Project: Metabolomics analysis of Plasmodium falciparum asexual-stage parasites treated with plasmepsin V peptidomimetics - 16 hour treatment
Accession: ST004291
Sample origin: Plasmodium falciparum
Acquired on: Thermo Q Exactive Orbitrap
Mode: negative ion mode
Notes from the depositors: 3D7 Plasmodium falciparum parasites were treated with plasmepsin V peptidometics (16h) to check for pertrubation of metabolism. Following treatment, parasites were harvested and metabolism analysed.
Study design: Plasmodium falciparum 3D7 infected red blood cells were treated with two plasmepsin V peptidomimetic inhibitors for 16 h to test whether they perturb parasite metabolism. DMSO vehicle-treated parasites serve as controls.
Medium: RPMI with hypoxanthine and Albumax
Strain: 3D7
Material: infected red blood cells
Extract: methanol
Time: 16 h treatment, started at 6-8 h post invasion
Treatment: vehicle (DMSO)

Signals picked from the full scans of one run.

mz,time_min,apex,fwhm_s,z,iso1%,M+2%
145.984,8.33,8.8e5,71,-,-,-
685.778,8.33,5.5e5,116,-,-,-
389.877,8.33,4.4e5,79,-,-,-
771.745,8.35,4.2e5,127,-,-,-
1036.656,8.35,4.2e5,124,-,-,-
207.954,8.36,3.7e5,133,-,-,-
140.978,8.38,6.6e6,159,-,-,-
336.899,8.38,4.6e5,110,-,-,-
100.986,8.39,1.2e7,6,-,-,-
246.943,8.41,6.0e5,124,-,-,-
453.850,8.41,3.1e5,27,-,-,-
218.104,8.49,4.7e5,15,1,9,-
295.907,8.52,6.8e5,113,-,-,-
230.936,8.57,5.2e5,122,-,-,-
100.986,8.58,1.2e7,12,-,-,-
184.968,8.58,9.0e6,158,-,-,-
166.958,8.62,7.6e6,150,-,-,-
188.911,8.63,3.0e5,4,-,-,-
268.924,8.65,2.6e6,121,-,-,-
844.728,8.66,3.1e5,71,-,-,-
100.986,8.69,1.2e7,11,-,-,-
791.743,8.85,3.6e5,124,-,-,-
179.059,8.91,4.2e5,16,-,-,-
100.986,8.95,1.2e7,17,-,-,-
359.125,8.95,6.0e5,15,-,-,-
162.960,9.01,7.0e6,127,-,-,-
100.986,9.17,1.1e7,8,-,-,-
100.986,9.42,1.1e7,15,-,-,-
89.024,9.54,6.7e5,14,-,-,-
89.024,9.67,1.0e6,9,1,4,-
164.072,9.70,2.1e6,17,1,12,-
100.986,9.72,1.0e7,13,-,-,-
89.024,9.72,1.1e6,5,1,4,-
632.174,9.77,5.8e5,123,1,40,12
157.013,9.86,4.7e5,12,-,-,-
100.986,9.89,9.6e6,5,-,-,-
135.031,9.89,1.2e6,14,1,6,-
100.986,9.98,8.9e6,12,-,-,-
150.017,10.19,5.5e5,15,1,7,-
190.010,10.19,4.0e5,14,-,-,-
128.035,10.21,6.4e6,16,1,5,-
130.087,10.31,4.1e6,16,1,7,-
100.986,10.33,7.5e6,17,-,-,-
488.917,10.41,4.2e5,18,-,-,-
510.993,10.41,3.5e5,20,-,-,-
660.950,10.42,4.2e5,22,1,23,-
449.020,10.44,5.9e5,20,1,15,-
257.058,10.44,4.3e5,17,-,-,-
455.931,10.44,3.7e5,30,-,-,-
237.066,10.45,4.8e5,19,-,-,-
554.985,10.47,5.9e5,20,-,-,-
237.111,10.47,3.9e5,19,-,-,-
603.137,10.47,3.8e5,13,1,26,12
299.066,10.48,4.3e6,18,1,10,5
365.038,10.48,3.6e6,20,1,11,-
343.056,10.48,2.3e6,17,1,11,5
475.191,10.48,1.1e6,11,1,20,9
471.002,10.48,9.6e5,20,1,15,-
277.084,10.48,5.6e5,18,1,13,-
237.091,10.50,7.6e7,16,1,9,4
259.073,10.50,1.4e7,17,1,9,5
299.092,10.50,1.7e6,16,-,-,-
405.030,10.50,1.5e6,20,-,-,-
497.172,10.50,1.2e6,11,1,21,12
915.599,10.50,7.3e5,11,1,54,20
519.154,10.50,6.6e5,11,1,24,12
427.039,10.50,3.8e5,19,1,22,-
625.120,10.50,3.3e5,12,1,27,-
689.430,10.52,4.4e6,15,1,40,11
303.063,10.52,8.3e5,17,1,12,-
576.967,10.52,6.9e5,21,-,-,-
237.051,10.53,3.5e5,11,-,-,-
237.124,10.53,3.0e5,12,-,-,-
533.002,10.55,4.9e5,19,-,-,-
100.986,10.56,6.3e6,6,-,-,-
100.986,10.66,6.0e6,5,-,-,-
178.072,10.72,3.0e5,15,-,-,-
130.087,10.80,4.6e6,15,1,8,-
170.080,10.80,3.1e5,16,-,-,-
100.986,10.88,5.6e6,7,-,-,-
514.326,10.88,1.6e6,35,1,28,-
559.815,10.93,3.0e5,56,1,14,-
367.882,10.96,1.2e6,76,-,-,-
930.692,10.96,5.5e5,72,-,-,-
718.763,10.96,4.9e5,67,-,-,-
347.886,10.98,1.6e6,78,-,-,-
824.728,10.98,1.0e6,74,-,-,-
665.780,11.01,3.2e5,52,-,-,-
579.812,11.02,3.2e5,56,-,-,-
484.851,11.07,4.6e5,95,-,-,-
100.986,11.15,4.1e6,5,-,-,-
148.044,11.17,1.7e6,14,1,5,5
124.992,11.20,4.7e5,15,-,-,-
203.083,11.25,9.9e5,17,-,-,-
100.986,11.62,2.6e6,4,-,-,-
166.055,11.96,1.8e6,244,-,-,-
149.046,11.96,6.0e5,18,1,7,-
116.072,12.07,1.2e6,17,1,7,-
177.041,12.16,3.5e6,28,1,7,-
290.088,12.32,1.3e6,20,1,14,3
114.056,12.32,1.1e6,17,1,6,-
236.078,12.38,4.4e5,15,1,10,-
287.052,12.46,1.2e6,16,1,12,3
135.030,12.56,1.6e6,19,1,5,-
100.986,12.74,8.3e5,9,-,-,-
242.041,12.76,6.5e5,19,1,10,-
308.013,12.76,6.0e5,19,-,-,-
348.006,12.76,3.4e5,20,1,13,-
179.056,12.77,7.9e6,29,1,6,1
180.067,12.77,3.1e6,16,1,12,-
202.049,12.79,9.2e5,17,1,11,-
413.978,12.79,3.1e5,21,1,14,-
201.038,12.79,3.0e5,29,-,-,-
211.002,12.90,8.4e5,15,1,6,1
100.986,12.90,7.6e5,38,-,-,-
177.041,13.00,1.4e6,27,1,7,3
290.088,13.07,1.2e6,15,1,13,2
165.041,13.13,2.0e6,14,1,6,1
94.981,13.18,2.9e5,105,-,-,-
244.906,13.23,3.5e5,31,1,2,7
204.914,13.28,6.5e5,30,1,3,-
253.093,13.35,3.3e5,15,-,-,-
368.038,13.36,4.2e5,15,-,-,-
346.056,13.41,3.0e6,15,1,12,2
318.077,13.41,5.0e5,18,1,14,4
165.020,13.49,2.2e6,85,-,-,-
684.086,13.51,4.7e5,14,1,31,-
662.103,13.53,7.4e6,14,1,26,6
540.052,13.54,1.3e6,15,1,20,5
121.030,13.57,3.5e5,86,-,-,-
195.051,13.61,1.9e7,23,1,7,1
377.130,13.62,6.9e5,15,-,-,-
203.054,13.62,4.5e5,13,1,7,-
98.967,13.64,1.2e6,6,-,-,-
698.081,13.64,3.5e5,11,1,27,-
219.028,13.64,3.3e5,15,-,-,-
239.031,13.67,3.2e5,10,-,-,-
181.072,13.70,1.2e7,20,1,7,1
96.970,13.70,5.0e6,6,-,-,-
255.005,13.70,3.3e5,10,-,-,-
490.306,13.75,1.0e6,50,1,19,-
134.895,13.75,5.8e5,39,-,-,-
165.041,13.78,1.4e6,12,1,6,-
217.049,13.81,4.7e7,14,1,7,33
94.925,13.86,3.8e5,4,-,-,-
373.210,13.88,7.4e5,16,1,19,-
92.928,13.89,5.8e5,18,-,-,-
246.057,13.89,4.2e5,20,1,12,-
228.099,13.89,3.1e5,14,-,-,-
94.925,13.91,4.0e5,9,-,-,-
208.935,13.94,3.7e5,11,-,-,-
258.764,13.94,3.2e5,14,-,-,-
332.697,13.94,3.1e5,14,-,-,-
96.970,13.95,1.2e7,15,1,2,-
275.054,13.95,9.6e6,17,1,9,33
108.902,13.95,1.3e6,21,-,-,-
110.899,13.95,9.2e5,21,-,-,-
245.078,13.95,4.4e5,15,-,-,-
184.832,13.95,3.3e5,16,-,-,-
330.077,13.95,3.2e5,15,-,-,-
418.113,13.95,3.1e5,13,1,17,35
166.028,13.97,1.0e6,10,1,8,39
239.078,13.99,4.6e5,19,1,10,-
98.967,14.00,5.0e6,26,-,-,-
164.036,14.00,3.3e5,15,-,-,-
261.138,14.03,3.4e6,25,1,11,30
130.051,14.03,1.4e6,16,1,6,-
134.865,14.03,3.8e5,37,-,-,-
132.868,14.03,3.6e5,39,-,-,-
166.039,14.05,6.8e5,16,-,-,-
169.834,14.05,3.5e5,14,-,-,-
417.965,14.06,5.1e5,17,-,-,-
215.033,14.08,2.1e6,13,1,9,35
380.010,14.08,7.2e5,16,1,16,48
419.963,14.08,3.2e5,17,-,-,-
713.476,14.10,4.3e6,32,1,43,42
88.040,14.10,1.2e6,7,-,-,-
172.831,14.10,5.2e5,12,-,-,-
168.836,14.10,4.8e5,12,-,-,-
134.926,14.10,3.9e5,28,-,-,-
306.106,14.10,3.4e5,12,-,-,-
487.306,14.11,1.0e7,50,1,29,35
170.833,14.11,8.1e5,12,-,-,-
275.087,14.11,6.2e5,11,1,12,-
90.936,14.11,3.0e5,22,-,-,-
306.077,14.13,6.2e7,14,1,12,4
272.089,14.13,8.6e5,14,1,14,-
613.162,14.13,5.4e5,10,1,26,-
651.117,14.13,3.9e5,12,1,29,24
328.059,14.14,4.4e5,19,-,-,-
152.535,14.16,1.5e6,14,2,15,-
344.033,14.17,2.5e6,18,1,12,11
130.062,14.22,3.6e6,17,-,-,-
88.040,14.22,1.7e6,9,1,4,-
203.995,14.22,4.6e5,12,-,-,-
168.018,14.27,8.1e5,12,1,5,8
230.019,14.28,6.1e5,12,1,5,7
118.051,14.31,1.7e6,11,1,5,-
154.062,14.33,4.5e6,23,1,8,1
182.059,14.35,4.4e5,14,1,7,-
244.059,14.36,1.2e6,13,1,6,-
531.255,14.46,5.0e5,19,1,28,108
740.502,14.50,3.1e5,227,-,-,-
247.094,14.54,2.9e5,14,1,14,-
146.058,14.55,4.2e5,14,-,-,-
331.055,14.57,7.7e5,10,1,12,8
102.056,14.57,5.8e5,13,-,-,-
739.500,14.57,5.7e5,234,-,-,-
146.046,14.58,4.3e7,14,1,6,1
184.002,14.58,5.5e6,15,1,6,8
239.968,14.58,1.0e6,16,1,6,17
321.914,14.58,9.6e5,18,1,8,22
283.958,14.58,5.5e5,16,-,-,-
406.967,14.58,5.5e5,12,1,12,25
128.035,14.60,2.5e6,15,1,6,-
369.011,14.60,5.5e5,12,1,16,17
598.382,14.60,2.9e5,11,1,39,-
421.871,14.62,3.7e5,19,-,-,-
325.126,14.74,2.9e5,12,-,-,-
127.051,14.77,8.4e5,15,1,6,-
329.087,14.77,4.6e5,12,1,13,4
145.062,14.79,2.3e7,16,1,6,1
183.018,14.79,3.0e6,15,1,5,8
245.018,14.79,1.3e6,15,1,7,8
238.984,14.79,7.9e5,14,1,6,13
320.930,14.79,7.0e5,14,1,8,21
282.974,14.81,6.4e5,14,1,7,14
597.399,14.81,3.5e5,15,-,-,-
513.330,14.82,1.8e6,223,-,-,-
420.886,14.84,3.2e5,15,-,-,-
451.329,14.85,4.0e6,201,1,28,-
95.986,14.87,8.2e5,11,1,2,-
169.986,14.93,1.6e6,14,1,5,8
307.899,14.93,4.6e5,13,-,-,-
132.030,14.95,8.5e6,14,1,5,1
171.007,14.95,8.8e5,14,1,4,-
429.059,14.95,3.2e5,12,1,15,-
225.953,14.96,5.0e5,14,-,-,-
94.981,15.00,3.3e5,95,-,-,-
231.003,15.13,5.8e5,15,-,-,-
113.036,15.13,4.5e5,15,-,-,-
131.046,15.14,5.4e6,15,1,4,1
224.969,15.14,4.0e5,14,1,4,14
306.915,15.14,3.6e5,14,-,-,-
169.002,15.16,1.0e6,16,1,5,8
268.959,15.16,2.9e5,14,-,-,-
95.986,15.19,8.5e5,17,-,-,-
426.022,15.27,7.7e5,19,1,14,-
241.093,15.27,3.3e5,15,-,-,-
261.038,15.29,9.4e5,14,1,8,-
259.023,15.32,1.4e6,14,-,-,-
96.970,15.40,5.3e5,16,-,-,-
206.947,15.41,3.0e5,15,-,-,-
677.499,15.43,8.2e5,192,1,47,13
168.991,15.43,7.8e5,14,1,3,-
674.645,15.43,3.4e5,50,1,33,-
156.914,15.46,7.2e5,58,-,-,-
104.035,15.48,7.1e5,5,-,-,-
229.083,15.48,3.4e5,14,1,11,-
374.773,15.49,1.0e6,54,-,-,-
147.030,15.54,2.5e6,15,1,6,-
538.728,15.54,3.0e5,50,-,-,-
118.958,15.57,1.2e6,99,-,-,-
338.816,15.57,7.5e5,54,-,-,-
200.903,15.57,5.7e5,61,-,-,-
292.828,15.59,1.3e6,54,-,-,-
438.772,15.59,5.2e5,56,-,-,-
129.020,15.59,3.0e5,15,-,-,-
154.916,15.61,5.0e6,58,-,-,-
172.926,15.61,5.8e5,67,-,-,-
174.089,15.61,3.8e5,16,1,11,-
294.826,15.61,3.7e5,48,-,-,-
238.859,15.62,2.0e6,57,-,-,-
104.035,15.62,1.7e6,13,1,4,-
300.860,15.62,3.4e5,48,-,-,-
160.950,15.64,1.3e7,101,1,3,-
236.861,15.64,9.3e6,56,-,-,-
198.905,15.64,3.9e6,70,1,3,-
336.818,15.64,2.6e6,55,1,5,-
260.906,15.64,1.7e6,58,1,5,-
298.862,15.64,1.5e6,54,-,-,-
436.774,15.64,1.3e6,57,-,-,-
398.818,15.64,9.1e5,52,1,7,-
203.992,15.64,3.5e5,16,-,-,-
94.981,15.67,3.0e5,4,-,-,-
116.960,15.70,1.6e7,101,-,-,-
162.948,15.70,9.9e5,98,-,-,-
536.730,15.72,5.9e5,57,-,-,-
474.729,15.72,4.5e5,56,-,-,-
430.740,15.72,4.2e5,54,-,-,-
636.688,15.72,3.9e5,54,1,25,-
216.916,15.74,1.5e6,76,-,-,-
139.976,15.74,1.2e6,22,-,-,-
95.986,15.74,1.2e6,9,-,-,-
512.685,15.74,3.9e5,56,-,-,-
254.872,15.75,5.6e5,51,-,-,-
574.686,15.77,3.1e5,52,-,-,-
376.772,15.78,3.9e5,53,-,-,-
372.794,15.94,8.1e5,25,1,2,-
94.981,15.94,3.7e5,69,-,-,-
472.750,15.94,3.3e5,44,-,-,-
410.749,15.94,3.0e5,44,-,-,-
259.023,15.96,6.9e5,14,1,8,-
274.836,15.96,6.1e5,18,-,-,-
328.804,15.98,4.2e5,22,-,-,-
408.770,15.98,3.7e5,15,-,-,-
190.892,15.99,3.6e6,17,-,-,-
225.161,15.99,3.4e6,391,1,13,-
272.838,15.99,2.6e6,20,-,-,-
134.926,15.99,2.2e6,15,-,-,-
308.815,15.99,1.1e6,14,-,-,-
95.986,15.99,1.0e6,3,-,-,-
234.882,15.99,8.5e5,16,-,-,-
368.836,15.99,3.4e5,11,-,-,-
270.859,15.99,3.1e5,11,-,-,-
96.970,16.01,8.8e6,9,-,-,-
196.926,16.01,3.1e6,15,1,2,8
232.903,16.01,2.2e6,11,-,-,-
194.947,16.01,1.8e6,11,-,-,-
252.848,16.01,1.2e6,11,-,-,-
152.936,16.01,1.1e6,15,-,-,-
176.936,16.01,8.3e5,10,-,-,-
192.890,16.01,5.3e5,15,-,-,-
330.880,16.01,4.0e5,9,-,-,-
406.792,16.01,3.6e5,10,-,-,-
145.014,16.15,1.0e6,15,1,7,-
289.033,16.23,4.5e5,16,-,-,-
133.014,16.48,7.5e6,14,1,5,1
115.004,16.48,4.0e5,17,-,-,-
565.049,16.61,6.7e5,15,1,19,6
96.970,16.82,8.1e5,7,-,-,-
259.023,16.92,9.4e5,16,1,7,-
179.056,17.00,2.0e6,16,1,7,1
220.888,17.17,3.4e5,77,-,-,-
94.981,17.19,3.2e5,16,-,-,-
96.970,17.27,5.9e5,8,-,-,-
338.067,17.32,1.1e6,13,1,13,5
94.981,17.32,3.0e5,6,-,-,-
649.102,17.37,4.4e5,14,1,28,21
305.069,17.37,4.3e5,13,2,26,-
611.147,17.39,2.6e6,14,1,26,13
514.329,17.42,9.2e5,114,-,-,-
487.306,17.42,5.1e5,84,-,-,-
96.970,17.49,6.4e5,12,-,-,-
184.986,17.52,7.8e5,22,1,5,2
96.970,17.62,6.3e5,8,-,-,-
96.970,17.69,5.9e5,4,-,-,-
96.970,17.77,6.2e5,5,-,-,-
94.981,17.79,3.1e5,172,-,-,-
96.970,17.87,6.1e5,9,-,-,-
96.970,17.99,5.8e5,11,-,-,-
96.960,18.16,4.5e5,5,-,-,-
166.975,18.19,5.2e5,15,1,4,-
96.960,18.24,7.8e5,5,-,-,-
96.970,18.34,4.8e5,6,-,-,-
88.988,18.43,4.4e5,17,-,-,-
96.960,18.44,1.5e6,12,-,-,-
290.968,18.48,5.4e5,13,1,6,2
775.468,18.49,3.1e5,28,1,48,-
96.970,18.51,4.5e5,17,-,-,-
354.062,18.53,4.2e6,14,1,13,5
549.297,18.56,2.1e6,28,1,28,8
88.988,18.61,4.8e5,35,-,-,-
194.937,18.61,4.5e5,29,-,-,-
194.928,18.63,3.4e6,15,-,-,-
96.960,18.63,2.4e6,15,-,-,-
232.884,18.64,3.8e5,33,-,-,-
216.910,18.67,7.9e5,20,-,-,-
118.942,18.69,4.2e5,59,-,-,-
152.918,18.71,2.9e5,65,-,-,-
96.970,18.76,4.2e5,5,-,-,-
149.009,18.78,4.6e5,122,1,6,-
191.020,19.03,3.1e5,22,1,8,-
96.970,19.26,3.9e5,10,-,-,-
96.960,19.40,3.6e5,5,-,-,-
96.970,19.53,3.8e5,31,-,-,-
514.328,19.72,5.5e5,132,1,28,-
487.306,19.72,3.1e5,125,-,-,-
96.970,20.00,3.4e5,5,-,-,-
338.989,20.46,2.9e5,88,1,9,-
90.971,20.66,3.1e5,17,-,-,-
90.971,21.17,3.3e5,25,-,-,-
90.971,21.73,3.5e5,7,-,-,-
318.859,21.92,4.1e5,12,-,-,-
131.083,22.00,4.4e5,16,1,6,-
205.051,22.04,3.1e5,16,1,7,-
238.892,22.09,1.7e6,11,1,0,2
90.971,22.26,3.3e5,24,-,-,-
145.098,22.64,3.5e5,17,1,8,-
90.971,23.53,3.5e5,57,-,-,-
173.105,24.03,2.4e6,25,1,7,-
229.062,24.07,3.1e5,27,1,7,-
90.971,26.11,4.2e5,145,-,-,-
90.971,26.35,4.3e5,29,-,-,-
90.971,26.78,4.4e5,22,-,-,-
156.943,27.16,6.2e5,89,-,-,-
222.915,27.23,4.7e5,22,1,3,-
328.879,27.32,3.3e5,15,-,-,-
100.986,27.33,9.8e5,7,-,-,-
291.895,27.37,3.1e5,11,1,5,-
